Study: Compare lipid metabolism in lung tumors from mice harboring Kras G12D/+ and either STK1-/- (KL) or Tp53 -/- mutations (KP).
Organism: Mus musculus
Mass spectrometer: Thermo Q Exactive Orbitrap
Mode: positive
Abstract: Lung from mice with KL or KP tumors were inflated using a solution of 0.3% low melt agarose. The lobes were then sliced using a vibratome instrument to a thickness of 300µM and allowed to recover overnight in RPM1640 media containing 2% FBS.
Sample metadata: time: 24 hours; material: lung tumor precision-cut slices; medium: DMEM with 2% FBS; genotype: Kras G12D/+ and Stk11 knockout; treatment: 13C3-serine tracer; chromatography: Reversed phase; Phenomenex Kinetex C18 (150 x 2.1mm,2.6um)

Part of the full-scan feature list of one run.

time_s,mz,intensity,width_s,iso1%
975,958.822,4.2e6,24,89
975,830.724,2.9e6,13,-
975,933.731,8.2e5,14,73
975,937.805,7.7e5,17,-
976,813.737,1.3e6,8,-
977,831.727,1.6e6,14,36
977,982.822,8.1e5,14,67
977,700.658,1.9e6,7,-
977,982.870,8.4e5,8,-
977,861.737,7.6e5,6,-
978,947.773,1.3e6,9,-
978,1042.786,1.0e6,9,-
978,704.581,7.4e5,7,-
978,1445.022,1.0e6,13,-
979,622.649,3.8e6,7,49
979,911.789,1.7e6,18,-
979,701.661,1.5e6,6,54
979,860.735,9.5e5,10,-
979,570.524,3.6e6,7,42
980,563.540,2.5e6,39,-
980,1043.788,8.1e5,11,-
981,553.498,1.5e6,7,-
981,518.369,8.2e5,46,-
981,998.729,1.7e6,15,36
981,915.777,1.3e6,24,-
982,910.786,2.7e6,18,-
982,864.766,1.6e6,8,-
982,909.783,1.3e6,32,-
982,924.713,2.9e6,13,30
982,850.750,1.6e6,4,62
982,565.555,1.1e6,24,-
983,997.725,2.3e6,15,-
983,995.779,2.1e6,13,-
983,923.747,1.5e6,31,-
983,939.683,1.0e6,12,-
983,963.781,8.3e5,19,-
984,660.614,8.7e5,43,-
984,858.695,7.5e5,9,51
984,625.519,1.1e6,18,-
985,940.808,1.6e6,20,85
985,916.779,8.5e5,28,-
985,746.665,7.6e5,7,-
985,940.688,7.4e5,19,-
985,954.759,3.3e6,21,-
985,920.720,3.2e6,23,32
985,947.709,3.0e6,11,79
985,564.543,1.2e6,30,-
985,547.472,1.0e6,12,-
985,585.524,8.6e5,21,-
985,1785.498,8.3e5,13,48
985,593.586,7.8e5,6,-
986,874.727,7.3e6,14,57
986,998.817,5.5e6,30,68
986,849.694,5.2e6,16,63
986,537.524,3.7e6,32,42
986,913.762,2.9e6,27,-
986,838.750,2.3e6,7,-
986,611.597,1.3e6,3,-
986,881.742,1.4e6,21,-
986,722.629,7.4e5,7,-
987,865.669,1.3e6,10,75
987,851.699,1.1e6,12,-
987,1110.810,8.5e5,5,-
987,949.716,8.0e5,9,-
988,929.800,1.6e6,18,-
988,876.733,1.5e6,10,-
988,827.713,9.9e5,8,-
988,970.735,9.5e5,16,37
989,932.828,1.0e6,29,85
989,892.784,8.1e5,20,-
989,953.757,5.2e6,24,-
989,589.517,1.1e6,7,37
989,824.733,9.9e5,9,-
990,914.763,1.6e6,26,-
990,969.732,1.4e6,20,-
990,1472.041,1.1e6,11,54
991,919.717,5.0e6,20,-
991,957.787,1.5e6,24,59
991,924.751,1.2e6,18,-
991,806.723,8.5e6,25,61
991,907.772,6.5e6,52,-
991,862.750,3.6e6,12,-
991,863.749,3.3e6,23,49
991,915.819,1.6e6,25,-
991,955.763,1.2e6,24,-
991,891.780,1.2e6,27,-
991,1152.856,1.1e6,9,84
992,841.767,2.6e6,31,-
992,928.796,2.1e6,19,-
992,897.775,1.1e6,7,-
992,524.475,9.7e5,16,-
992,942.811,9.3e5,8,-
992,913.832,8.8e5,20,-
993,1471.038,1.1e6,13,-
993,1454.012,1.0e6,9,77
993,771.717,3.9e6,12,17
993,979.763,7.7e5,17,-
994,747.684,4.3e6,22,27
994,773.663,4.2e6,12,-
994,914.816,2.1e6,31,-
994,798.718,8.1e5,12,-
994,986.853,7.6e5,25,-
994,977.757,3.1e6,16,-
994,842.768,1.3e6,30,-
994,792.671,8.1e5,14,69
995,1128.316,3.7e6,7,107
995,823.739,7.6e5,17,-
995,1012.907,1.1e6,32,-
996,746.681,8.1e6,21,-
996,922.766,3.1e6,18,49
996,774.666,2.5e6,10,-
996,523.472,2.3e6,14,-
996,635.597,2.3e6,7,37
996,978.759,2.0e6,15,-
996,670.634,1.7e6,9,59
996,789.637,9.5e5,8,75
996,938.781,8.8e5,17,-
996,675.605,8.8e5,16,-
997,900.743,2.0e6,16,-
997,546.524,5.6e6,7,43
997,1013.912,8.7e5,12,-
998,529.498,5.7e6,7,34
999,993.732,7.5e5,13,-
1000,712.603,8.8e5,24,-
1000,1011.906,1.4e6,34,-
1000,975.732,1.2e6,19,-
1000,901.746,1.1e6,17,-
1000,1048.834,7.7e5,11,-
1001,967.820,1.2e6,9,-
1001,844.683,3.9e6,8,53
1001,628.624,2.4e6,7,53
1002,593.587,2.2e6,7,38
1002,611.597,2.1e6,7,42
1002,932.807,1.6e6,21,-
1002,915.684,1.2e6,23,-
1002,740.618,1.1e6,8,-
1003,900.713,2.7e6,23,26
1003,774.733,1.2e6,8,-
1003,696.650,4.5e6,9,43
1003,864.695,3.9e6,12,29
1003,1003.852,2.6e6,24,-
1003,989.699,1.2e6,12,65
1003,933.809,9.4e5,21,-
1003,701.605,7.4e5,16,55
1004,955.794,8.7e6,17,38
1004,841.802,8.2e6,16,-
1004,784.645,5.5e6,9,61
1004,973.725,4.5e6,18,69
1004,850.750,1.5e6,8,54
1004,959.746,1.5e6,16,-
1004,930.790,1.2e6,15,78
1004,916.686,7.9e5,21,-
1004,840.766,3.1e6,17,-
1004,661.613,2.8e6,10,46
1004,857.742,1.5e6,27,41
1004,856.797,9.8e5,10,61
1005,980.864,2.8e6,85,-
1005,863.692,5.7e6,12,-
1005,842.805,4.5e6,16,35
1005,1009.899,1.9e6,26,-
1005,885.672,1.5e6,12,60
1006,1002.848,3.3e6,59,-
1006,681.695,9.5e6,7,-
1006,856.740,2.7e6,28,-
1006,883.727,7.6e5,12,-
1007,680.691,8.3e6,7,-
1007,939.820,1.4e6,18,-
1007,886.733,1.4e6,17,-
1007,848.750,8.8e5,6,73
1008,981.868,2.0e6,42,-
1008,985.898,1.6e6,75,-
1008,960.748,9.4e5,15,-
1009,954.844,6.8e6,54,-
1009,830.760,4.7e6,18,-
1009,931.759,2.0e6,14,-
1009,829.728,1.8e6,15,53
1009,865.771,1.7e6,15,-
1009,885.731,2.2e6,18,-
1009,647.573,2.1e6,19,-
1009,725.693,1.8e6,17,69
1009,832.766,7.4e5,16,-
1010,535.508,1.6e6,16,40
1010,602.522,1.1e6,23,-
1011,955.851,4.3e6,35,-
1011,1018.786,3.4e6,13,-
1011,1008.896,2.3e6,40,-
1011,986.904,7.9e5,34,-
1011,938.817,2.1e6,21,-
1011,648.577,1.2e6,18,24
1012,984.895,2.3e6,71,-
1012,654.639,1.1e6,7,38
1012,817.765,9.9e5,25,-
1012,572.540,9.1e5,10,47
1012,831.763,2.6e6,18,-
1012,1019.789,2.4e6,12,44
1012,522.524,2.1e6,7,36
1012,916.809,1.8e6,22,-
1012,839.747,1.8e6,26,60
1012,576.507,1.4e6,23,-
1012,642.618,1.4e6,17,-
